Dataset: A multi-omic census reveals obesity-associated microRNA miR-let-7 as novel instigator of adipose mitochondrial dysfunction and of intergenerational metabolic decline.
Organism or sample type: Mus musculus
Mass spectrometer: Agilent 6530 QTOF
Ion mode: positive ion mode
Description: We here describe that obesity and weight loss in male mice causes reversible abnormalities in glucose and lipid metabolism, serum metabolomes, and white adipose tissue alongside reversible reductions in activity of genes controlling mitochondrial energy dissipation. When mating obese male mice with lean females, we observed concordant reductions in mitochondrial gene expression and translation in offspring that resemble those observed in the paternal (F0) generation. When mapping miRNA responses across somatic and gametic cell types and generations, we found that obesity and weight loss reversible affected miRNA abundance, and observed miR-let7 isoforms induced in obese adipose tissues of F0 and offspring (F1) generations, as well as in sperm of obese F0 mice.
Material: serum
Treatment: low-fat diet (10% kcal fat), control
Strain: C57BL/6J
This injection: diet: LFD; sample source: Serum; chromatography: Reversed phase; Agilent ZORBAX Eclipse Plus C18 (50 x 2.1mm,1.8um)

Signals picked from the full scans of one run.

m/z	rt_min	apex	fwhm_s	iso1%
685.434	9.20	7.5e2	17	-
229.273	9.20	7.1e2	2	-
182.190	9.21	1.1e3	14	-
407.208	9.21	7.4e2	4	-
158.154	9.22	6.9e2	13	-
368.424	9.22	6.9e2	6	-
915.414	9.23	8.3e2	15	46
434.195	9.23	7.7e2	8	-
702.859	9.23	1.2e3	1	-
997.698	9.23	9.8e2	3	-
261.132	9.23	9.2e2	8	-
228.269	9.24	3.8e3	14	-
227.125	9.24	1.9e3	42	-
426.319	9.24	7.9e2	2	-
195.123	9.24	7.6e2	11	-
274.273	9.24	6.9e2	13	-
455.310	9.24	1.8e3	22	-
417.296	9.25	1.5e3	2	-
983.716	9.25	7.2e2	8	-
899.442	9.26	1.1e3	19	-
702.865	9.26	9.8e2	9	-
342.372	9.26	1.5e3	16	-
150.026	9.26	1.2e3	11	-
1013.671	9.26	9.7e2	12	-
664.457	9.26	7.8e2	15	-
906.825	9.26	7.2e2	16	-
434.201	9.26	7.1e2	3	-
273.167	9.27	9.6e2	16	-
443.306	9.28	1.6e3	17	-
327.189	9.28	9.9e2	3	-
340.359	9.28	1.6e3	12	-
145.112	9.28	1.1e3	2	-
838.839	9.28	7.2e2	10	-
242.927	9.29	1.3e3	4	-
147.079	9.29	9.5e2	4	-
770.848	9.29	7.5e2	4	-
352.337	9.30	1.0e3	10	-
446.885	9.30	7.8e2	8	-
663.454	9.31	1.3e3	34	-
276.169	9.31	1.0e3	6	-
941.703	9.31	8.3e2	12	-
271.153	9.31	7.4e2	6	-
458.279	9.31	2.0e3	13	-
943.991	9.31	1.7e3	21	-
861.604	9.31	7.2e2	8	-
327.195	9.31	7.1e2	3	-
293.176	9.32	3.1e3	8	-
217.104	9.32	1.4e3	5	-
257.304	9.32	1.0e3	11	-
1014.679	9.32	7.9e2	8	-
894.481	9.32	6.9e2	10	-
121.169	9.32	6.9e2	5	-
178.123	9.32	1.0e3	10	-
443.309	9.33	1.4e3	7	-
128.151	9.33	7.3e2	7	-
182.191	9.33	1.1e3	3	-
103.131	9.33	1.0e3	17	-
435.332	9.33	7.4e2	7	-
634.882	9.34	8.4e2	4	-
294.179	9.34	7.9e2	12	-
766.530	9.34	8.5e2	16	48
471.278	9.36	7.9e2	3	-
456.319	9.37	7.0e2	2	-
420.482	9.37	2.3e3	3	-
459.278	9.37	9.4e2	8	-
294.940	9.38	9.3e2	10	-
634.873	9.38	8.0e2	3	-
900.445	9.39	8.2e2	20	-
678.475	9.39	8.2e2	7	-
722.504	9.39	8.3e2	14	-
242.926	9.40	1.4e3	6	-
405.302	9.40	9.3e2	5	-
999.691	9.40	7.1e2	8	-
275.166	9.40	3.1e3	3	23
459.277	9.40	1.1e3	5	-
261.132	9.40	1.1e3	7	-
501.164	9.41	1.3e3	21	39
147.983	9.41	1.2e3	15	-
145.081	9.42	1.8e3	6	-
417.301	9.42	1.7e3	13	-
294.182	9.42	7.8e2	6	-
957.677	9.42	7.8e2	20	-
124.086	9.42	9.4e2	8	-
498.901	9.42	8.1e2	2	-
182.189	9.42	8.0e2	7	-
916.419	9.42	7.1e2	14	-
446.891	9.42	7.1e2	2	-
458.279	9.43	2.4e3	7	-
443.305	9.43	1.4e3	10	-
178.123	9.43	1.3e3	11	-
145.113	9.43	9.8e2	5	-
471.274	9.43	7.9e2	3	-
941.707	9.44	7.3e2	8	-
147.981	9.44	1.1e3	2	-
899.441	9.45	1.2e3	13	53
195.128	9.45	8.5e2	3	-
217.106	9.45	1.5e3	12	-
422.324	9.45	1.2e3	15	-
1013.669	9.46	1.2e3	10	-
915.415	9.46	1.0e3	15	-
294.178	9.46	7.6e2	4	-
124.088	9.48	6.9e2	11	-
306.895	9.48	1.0e3	4	-
147.076	9.48	9.1e2	2	-
471.282	9.48	8.7e2	9	-
405.294	9.48	8.5e2	5	-
121.140	9.50	1.5e3	20	-
145.078	9.50	1.5e3	3	-
140.069	9.50	8.6e2	14	-
114.955	9.50	9.8e2	5	-
211.948	9.50	8.7e2	5	-
190.979	9.51	1.2e3	5	-
279.649	9.51	1.1e3	2	-
149.950	9.51	7.8e2	3	-
899.447	9.51	7.5e2	2	-
143.027	9.51	2.6e3	2	-
346.133	9.51	9.9e2	8	-
417.300	9.51	8.1e2	4	-
138.976	9.51	6.9e2	3	-
279.151	9.52	2.5e3	7	-
85.941	9.52	2.3e3	4	-
217.103	9.52	1.7e3	6	-
521.241	9.52	1.1e3	6	-
64.082	9.52	9.0e2	26	-
106.048	9.52	7.9e2	3	-
226.007	9.52	7.8e2	3	-
60.045	9.53	2.1e3	9	-
147.951	9.53	1.6e3	2	-
139.987	9.53	1.5e3	6	-
280.151	9.53	1.0e3	4	-
102.962	9.53	9.6e2	5	-
86.948	9.53	8.6e2	5	-
261.130	9.53	7.1e2	2	-
359.876	9.53	7.0e2	4	-
124.964	9.53	3.2e3	9	-
91.008	9.53	3.0e3	8	-
92.504	9.53	2.4e3	3	-
70.992	9.53	1.7e3	9	-
112.018	9.53	1.5e3	7	-
126.962	9.53	1.3e3	5	-
100.183	9.53	1.0e3	11	-
127.974	9.53	7.6e2	6	-
111.020	9.54	3.3e3	7	-
100.959	9.54	3.2e3	7	-
92.007	9.54	1.7e3	4	-
182.965	9.54	1.7e3	4	-
352.341	9.54	1.1e3	16	36
334.907	9.54	7.7e2	2	-
332.918	9.54	1.0e3	7	-
293.887	9.55	3.1e3	5	-
250.864	9.55	1.2e3	7	-
195.126	9.55	7.3e2	4	-
291.890	9.55	4.2e3	5	-
118.086	9.55	1.3e3	12	-
334.914	9.55	8.2e2	4	-
295.883	9.56	1.3e3	4	-
257.939	9.56	9.8e2	5	-
259.937	9.56	8.8e2	5	-
169.046	9.56	7.3e2	3	-
504.272	9.56	6.9e2	3	-
138.979	9.56	9.9e2	9	-
106.050	9.56	7.6e2	4	-
128.017	9.57	8.1e2	7	-
152.950	9.57	8.1e2	2	-
273.917	9.58	3.0e3	5	-
85.943	9.58	1.4e3	4	-
275.915	9.58	1.4e3	4	-
503.268	9.58	1.2e3	5	-
151.035	9.58	3.1e3	6	-
223.989	9.58	2.9e3	16	-
110.009	9.58	2.7e3	7	-
270.165	9.58	9.8e2	3	-
227.127	9.58	9.2e2	5	-
90.935	9.58	7.0e2	3	-
232.891	9.59	1.9e3	5	-
129.978	9.59	7.6e2	5	-
234.890	9.60	7.4e2	3	-
289.891	9.60	2.4e3	7	-
217.105	9.60	8.8e2	3	-
270.919	9.60	8.0e2	4	-
181.990	9.61	1.6e3	7	-
214.918	9.61	1.5e3	4	-
89.008	9.61	1.1e3	4	-
419.845	9.61	9.7e2	5	-
147.113	9.61	7.7e2	5	-
255.942	9.61	1.6e3	5	-
248.863	9.61	1.0e3	3	-
152.947	9.61	8.9e2	5	-
140.962	9.62	2.5e3	6	-
126.975	9.62	9.3e2	3	-
147.983	9.63	8.9e2	7	-
271.917	9.63	4.0e3	8	-
230.891	9.63	2.6e3	8	-
90.010	9.64	1.9e3	2	-
195.995	9.64	1.8e3	5	-
417.844	9.64	8.8e2	4	-
89.584	9.64	8.5e2	1	-
158.001	9.64	9.2e2	2	-
376.821	9.64	7.1e2	8	-
149.952	9.65	1.7e3	7	-
